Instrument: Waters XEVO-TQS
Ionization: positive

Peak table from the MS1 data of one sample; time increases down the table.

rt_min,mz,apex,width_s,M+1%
2.43,124.259,3.5e6,57,-
2.53,215.234,1.5e6,25,-
2.58,796.143,2.2e6,38,-
2.58,596.183,2.1e6,35,-
2.58,796.335,1.7e6,32,-
2.64,596.311,2.1e6,28,-
2.64,536.845,1.8e6,54,-
2.64,162.289,1.7e6,32,-
2.69,539.726,2.6e6,60,-
2.69,581.524,2.6e6,85,-
2.69,595.159,2.0e6,25,-
2.69,216.707,1.3e6,19,-
2.74,578.644,2.4e6,57,-
2.74,796.207,1.7e6,28,-
2.74,653.599,1.3e6,16,-
2.79,596.119,3.8e6,16,-
2.79,533.453,1.7e6,25,-
2.85,578.260,1.3e6,32,-
2.90,539.982,2.1e6,32,-
2.95,595.991,4.2e6,98,-
2.95,554.256,3.0e6,63,-
2.95,555.216,2.8e6,57,-
2.95,555.344,2.1e6,38,-
2.95,540.110,2.0e6,54,-
2.95,672.289,1.8e6,25,-
2.95,556.112,1.6e6,38,-
3.01,554.896,4.9e6,73,-
3.01,540.046,3.4e6,22,-
3.01,539.918,2.9e6,38,-
3.01,579.092,2.9e6,25,-
3.01,540.302,2.6e6,16,-
3.01,539.598,2.4e6,28,-
3.01,535.117,2.3e6,22,-
3.01,536.269,2.3e6,60,-
3.01,536.333,2.1e6,51,-
3.01,578.900,2.0e6,47,-
3.01,536.525,2.0e6,28,-
3.01,555.408,1.9e6,32,-
3.01,584.085,1.9e6,16,-
3.01,583.765,1.9e6,32,-
3.01,523.211,1.9e6,35,-
3.01,540.174,1.8e6,32,-
3.01,523.339,1.7e6,32,-
3.01,578.836,1.6e6,57,-
3.01,782.317,1.5e6,22,-
3.01,556.177,1.2e6,22,-
3.06,535.693,6.5e6,79,-
3.06,554.832,6.5e6,19,-
3.06,538.638,6.4e6,35,-
3.06,538.830,6.1e6,28,-
3.06,536.077,5.9e6,19,-
3.06,539.022,5.4e6,19,-
3.06,135.591,5.2e6,16,-
3.06,554.960,5.2e6,22,-
3.06,535.309,5.0e6,35,-
3.06,124.195,5.0e6,19,-
3.06,539.086,4.7e6,28,-
3.06,554.320,4.6e6,73,-
3.06,535.245,4.4e6,76,-
3.06,554.384,4.3e6,19,-
3.06,555.024,4.0e6,35,-
3.06,539.854,3.1e6,51,-
3.06,205.247,3.0e6,25,-
3.06,584.021,2.9e6,13,-
3.06,539.214,2.6e6,22,-
3.06,157.807,2.5e6,35,-
3.06,535.181,2.5e6,85,-
3.06,145.195,2.5e6,19,-
3.06,554.192,2.4e6,44,-
3.06,523.915,2.4e6,19,-
3.06,539.406,2.3e6,70,-
3.06,278.933,2.3e6,38,-
3.06,539.470,2.1e6,41,-
3.06,555.984,2.0e6,28,-
3.06,165.042,2.0e6,19,-
3.06,199.229,2.0e6,22,-
3.06,555.856,2.0e6,35,-
3.06,523.787,1.9e6,22,-
3.06,536.461,1.9e6,25,-
3.06,579.284,1.9e6,44,-
3.06,279.061,1.9e6,89,-
3.06,578.388,1.8e6,35,-
3.06,539.534,1.8e6,28,-
3.06,578.964,1.7e6,32,-
3.06,164.978,1.6e6,25,-
3.06,206.975,1.6e6,51,-
3.06,578.324,1.5e6,35,-
3.06,619.418,1.4e6,35,-
3.06,533.581,1.2e6,35,-
3.11,535.501,6.4e6,111,-
3.11,535.949,5.9e6,101,-
3.11,554.512,5.9e6,47,-
3.11,554.448,5.2e6,32,-
3.11,555.088,3.8e6,79,-
3.11,555.152,3.8e6,60,-
3.11,539.150,3.4e6,66,-
3.11,536.781,3.3e6,22,-
3.11,539.278,3.1e6,54,-
3.11,537.037,3.0e6,51,-
3.11,578.580,2.8e6,19,-
3.11,157.871,2.6e6,41,-
3.11,523.467,2.4e6,25,-
3.11,158.255,2.4e6,35,-
3.11,555.920,2.3e6,57,-
3.11,578.772,2.3e6,54,-
3.11,204.927,2.2e6,47,-
3.11,578.516,2.1e6,28,-
3.11,523.659,2.0e6,25,-
3.11,206.911,2.0e6,25,-
3.11,583.573,2.0e6,51,-
3.11,539.342,2.0e6,22,-
3.11,166.898,1.6e6,32,-
3.11,578.708,1.6e6,47,-
3.11,552.656,1.6e6,28,-
3.11,334.051,1.5e6,28,-
3.16,164.337,2.1e6,66,-
3.16,144.747,1.9e6,73,-
3.16,796.527,1.6e6,25,-
3.16,796.399,1.4e6,63,-
3.16,579.924,1.3e6,22,-
3.22,179.190,6.1e6,9,-
3.22,178.742,6.0e6,9,-
3.22,178.934,5.4e6,9,-
3.22,179.062,5.3e6,9,-
3.22,178.870,5.2e6,9,-
3.22,178.806,4.8e6,9,-
3.22,178.678,4.1e6,44,-
3.22,596.055,4.0e6,41,-
3.22,161.713,2.6e6,51,-
3.22,162.033,2.3e6,19,-
3.22,162.161,2.1e6,19,-
3.22,144.683,1.6e6,89,-
3.22,552.592,1.4e6,44,-
3.27,595.863,4.3e6,41,-
3.27,520.075,1.2e6,19,-
3.32,596.183,3.2e6,19,-
3.32,581.332,2.8e6,70,-
3.32,581.204,1.7e6,13,-
3.32,577.364,1.6e6,41,-
3.37,344.998,5.7e6,9,-
3.37,118.497,4.6e6,19,-
3.37,344.678,4.0e6,16,-
3.37,344.550,3.7e6,9,-
3.37,581.716,3.4e6,54,-
3.37,582.100,2.8e6,82,-
3.37,596.247,2.4e6,44,-
3.37,119.201,2.4e6,25,-
3.37,118.753,2.2e6,22,-
3.37,118.945,2.1e6,19,-
3.37,361.578,1.9e6,32,-
3.37,119.073,1.8e6,13,-
3.37,200.125,1.6e6,35,-
3.43,119.137,2.5e6,41,-
3.43,119.009,2.3e6,38,-
3.43,118.817,2.1e6,70,-
3.53,144.555,2.0e6,57,-
3.53,145.195,1.8e6,54,-
3.53,576.980,1.6e6,19,-
3.59,204.671,1.8e6,19,-
3.59,124.323,1.7e6,35,-
3.59,782.381,1.7e6,19,-
3.64,139.753,6.1e6,19,-
3.64,140.137,5.6e6,25,-
3.64,181.239,5.0e6,28,-
3.64,582.037,2.7e6,76,-
3.64,157.999,2.2e6,16,-
3.64,596.439,2.0e6,22,-
3.64,596.823,1.9e6,16,-
3.64,207.167,1.6e6,16,-
3.64,597.015,1.4e6,16,-
3.64,619.674,1.3e6,25,-
3.64,555.472,1.3e6,28,-
3.64,597.719,1.1e6,28,-
3.69,595.799,5.5e6,19,-
3.69,595.671,5.2e6,19,-
3.69,595.478,5.1e6,16,-
3.69,595.735,4.7e6,101,-
3.69,139.625,4.6e6,19,-
3.69,595.927,4.6e6,111,-
3.69,538.894,4.4e6,19,-
3.69,595.543,4.2e6,19,-
3.69,595.607,4.2e6,51,-
3.69,595.415,4.2e6,104,-
3.69,595.286,4.1e6,16,-
3.69,595.351,3.9e6,22,-
3.69,581.588,3.5e6,22,-
3.69,581.781,3.4e6,13,-
3.69,536.653,3.3e6,16,-
3.69,581.716,3.1e6,19,-
3.69,166.002,3.1e6,19,-
3.69,581.652,2.8e6,16,-
3.69,581.908,2.7e6,79,-
3.69,581.460,2.7e6,108,-
3.69,581.396,2.4e6,79,-
3.69,581.844,2.3e6,16,-
3.69,199.229,2.2e6,25,-
3.69,582.165,2.1e6,60,-
3.69,168.179,2.1e6,19,-
3.69,165.618,1.8e6,13,-
3.69,157.743,1.7e6,32,-
3.69,596.631,1.6e6,19,-
3.69,157.679,1.6e6,19,-
3.69,596.695,1.6e6,16,-
3.69,199.293,1.5e6,19,-
3.69,199.741,1.4e6,13,-
3.69,164.978,1.4e6,13,-
3.69,536.461,1.4e6,22,-
3.69,279.189,1.3e6,47,-
3.69,536.397,1.2e6,22,-
3.69,619.354,1.2e6,22,-
3.69,596.887,1.1e6,41,-
3.74,139.881,6.1e6,19,-
3.74,140.201,5.5e6,16,-
3.74,139.561,4.7e6,16,-
3.74,536.077,4.0e6,19,-
3.74,140.265,3.9e6,19,-
3.74,167.795,2.8e6,16,-
3.74,596.119,2.5e6,22,-
3.74,205.055,2.5e6,16,-
3.74,200.253,2.1e6,13,-
3.74,161.969,2.0e6,70,-
3.74,157.935,2.0e6,38,-
3.74,180.535,1.8e6,44,-
3.74,200.189,1.7e6,13,-
3.74,158.063,1.7e6,19,-
3.74,596.759,1.6e6,38,-
3.74,123.747,1.6e6,22,-
3.74,124.387,1.4e6,16,-
3.74,539.278,1.1e6,22,-
3.74,564.242,1.1e6,35,-
3.80,178.614,2.3e6,44,-
3.80,123.683,1.9e6,16,-
3.80,162.225,1.8e6,138,-
3.80,145.131,1.7e6,35,-
3.80,539.790,1.7e6,38,-
3.80,555.280,1.5e6,16,-
3.80,278.933,1.4e6,32,-
3.80,596.951,1.3e6,22,-
3.80,165.042,9.6e5,22,-
3.85,796.079,1.5e6,60,-
3.95,823.217,1.1e6,60,-
4.01,129.253,4.9e6,13,-
4.01,179.254,3.2e6,60,-
4.01,179.318,2.9e6,41,-
4.01,162.097,2.5e6,38,-
4.01,178.550,2.2e6,41,-
4.01,161.777,1.9e6,44,-
4.01,161.520,1.6e6,25,-
4.01,161.649,1.5e6,145,-
4.01,278.869,1.4e6,16,-
4.01,358.890,1.0e6,32,-
4.01,336.740,9.1e5,22,-
4.06,564.306,1.1e6,16,-
4.11,361.578,2.2e6,9,-
4.17,361.386,1.4e6,126,-
4.17,550.416,1.1e6,28,-
4.17,756.267,9.9e5,32,-
4.17,757.547,7.9e5,25,-
4.22,140.201,1.3e6,57,-
4.22,334.115,1.1e6,25,-
4.27,161.584,1.5e6,38,-
4.27,781.997,1.1e6,32,-
4.27,756.459,9.2e5,28,-
4.32,123.747,1.4e6,138,-
4.32,368.108,1.1e6,19,-
4.38,162.289,1.4e6,57,-
4.38,824.369,1.1e6,28,-
4.38,796.719,1.1e6,35,-
4.38,795.823,9.2e5,25,-
4.43,822.897,2.6e6,16,-
4.43,823.089,1.0e6,19,-
4.43,395.058,9.6e5,35,-
4.48,368.236,1.0e6,19,-
4.48,810.096,1.0e6,16,-
4.48,824.561,6.6e5,13,-
4.53,303.708,2.0e6,82,-
4.53,797.615,1.7e6,79,-
4.53,304.732,1.6e6,92,-
4.53,823.153,1.5e6,91,-
4.53,520.267,1.4e6,22,-
4.53,796.271,1.3e6,76,-
4.53,669.345,9.2e5,25,-
4.59,333.731,2.0e6,41,-
4.59,721.255,1.6e6,47,-
4.59,181.367,1.1e6,28,-
4.64,797.167,2.0e6,66,-
4.64,797.935,1.4e6,41,-
4.64,823.281,1.0e6,38,-
4.64,823.729,9.4e5,38,-
4.69,577.236,2.3e6,22,-
4.69,823.409,1.9e6,47,-
4.69,796.975,1.6e6,132,-
4.69,361.514,1.4e6,44,-
4.69,782.317,1.1e6,57,-
4.69,822.961,1.0e6,38,-
4.69,145.195,9.9e5,25,-
4.69,361.706,9.2e5,25,-
4.69,334.499,9.2e5,28,-
4.75,782.829,1.5e6,25,-
4.75,796.143,1.2e6,57,-
4.75,798.255,1.1e6,25,-
4.75,795.118,1.1e6,25,-
4.75,771.308,8.0e5,22,-
4.80,796.783,2.2e6,32,-
4.80,796.591,1.2e6,32,-
4.80,520.202,1.1e6,41,-
4.80,796.335,1.1e6,32,-
4.80,371.372,1.0e6,22,-
4.80,721.575,9.9e5,25,-
4.80,720.935,8.6e5,16,-
4.80,370.860,6.5e5,28,-
4.85,782.893,9.9e5,16,-
4.85,823.985,9.9e5,25,-
4.85,811.248,8.2e5,28,-
4.90,564.370,1.7e6,35,-
4.90,797.679,1.5e6,28,-
4.90,334.564,1.5e6,25,-
4.90,782.061,1.5e6,82,-
4.90,783.341,1.4e6,25,-
4.90,796.911,1.1e6,63,-
4.90,414.966,8.8e5,16,-
4.96,124.323,1.7e6,16,-
4.96,823.473,1.6e6,44,-
4.96,823.665,1.5e6,44,-
4.96,824.049,9.2e5,22,-
4.96,825.201,7.3e5,38,-
5.01,145.067,1.3e6,32,-
5.01,519.818,1.0e6,22,-
5.01,672.225,8.6e5,35,-
5.06,305.500,1.0e6,25,-
5.06,564.050,1.0e6,51,-
5.06,180.727,1.0e6,84,-
5.06,150.060,8.6e5,28,-
5.11,797.295,1.6e6,157,-
5.11,823.793,1.3e6,47,-
5.11,824.177,1.2e6,32,-
5.11,333.987,1.2e6,60,-
5.11,162.289,1.1e6,25,-
5.11,823.601,1.1e6,72,-
5.11,119.201,1.0e6,38,-
5.17,797.039,2.2e6,63,-
5.17,796.847,1.4e6,32,-
5.17,823.025,1.2e6,60,-
5.17,672.161,1.1e6,35,-
5.22,333.667,3.1e6,19,-
5.22,797.103,1.7e6,122,-
5.22,796.399,1.2e6,76,-
5.22,674.273,1.1e6,32,-
5.22,577.236,1.0e6,28,-
5.27,756.331,9.4e5,28,-
5.27,395.186,8.4e5,16,-
5.27,139.625,8.2e5,28,-
5.33,796.335,1.3e6,47,-
5.33,797.551,1.2e6,116,-
5.33,796.527,1.0e6,54,-
5.33,783.277,1.0e6,41,-
5.33,672.097,9.0e5,40,-
5.38,797.871,1.5e6,25,-
5.38,721.063,1.2e6,25,-
5.38,822.833,1.0e6,51,-
5.38,811.440,6.8e5,19,-
5.43,305.308,1.6e6,34,-
5.43,181.111,1.4e6,31,-
5.43,394.994,1.1e6,78,-
5.43,796.271,8.9e5,40,-
5.43,145.003,7.6e5,19,-
5.48,304.668,1.5e6,22,-
5.48,334.051,1.5e6,16,-
5.48,178.934,1.1e6,13,-
5.54,348.519,6.2e6,13,-
5.54,797.231,1.5e6,116,-
5.54,796.911,1.1e6,19,-
5.54,139.753,1.0e6,25,-
5.54,421.816,8.1e5,28,-
5.59,349.159,4.2e6,9,-
5.59,348.839,4.1e6,9,-
5.59,349.031,3.7e6,9,-
5.59,349.095,3.5e6,18,-
5.59,348.647,3.3e6,15,-
5.59,348.903,3.3e6,21,-
5.59,370.092,2.8e6,13,-
5.59,348.583,2.8e6,18,-
5.59,304.924,2.7e6,28,-
5.59,348.967,2.6e6,28,-
5.59,370.220,2.4e6,18,-
5.59,370.028,2.3e6,24,-
5.59,370.156,2.0e6,15,-
5.59,370.284,1.6e6,21,-
5.59,123.811,1.5e6,43,-
5.59,349.415,1.4e6,37,-
5.59,144.811,1.3e6,32,-
5.59,136.168,1.3e6,43,-
5.59,798.511,1.2e6,21,-
5.59,136.104,1.2e6,34,-
5.59,695.076,1.1e6,37,-
5.59,135.911,1.0e6,53,-
5.59,150.317,9.3e5,40,-
5.64,369.644,2.1e6,18,-
5.64,369.708,1.9e6,18,-
5.64,369.772,1.8e6,31,-
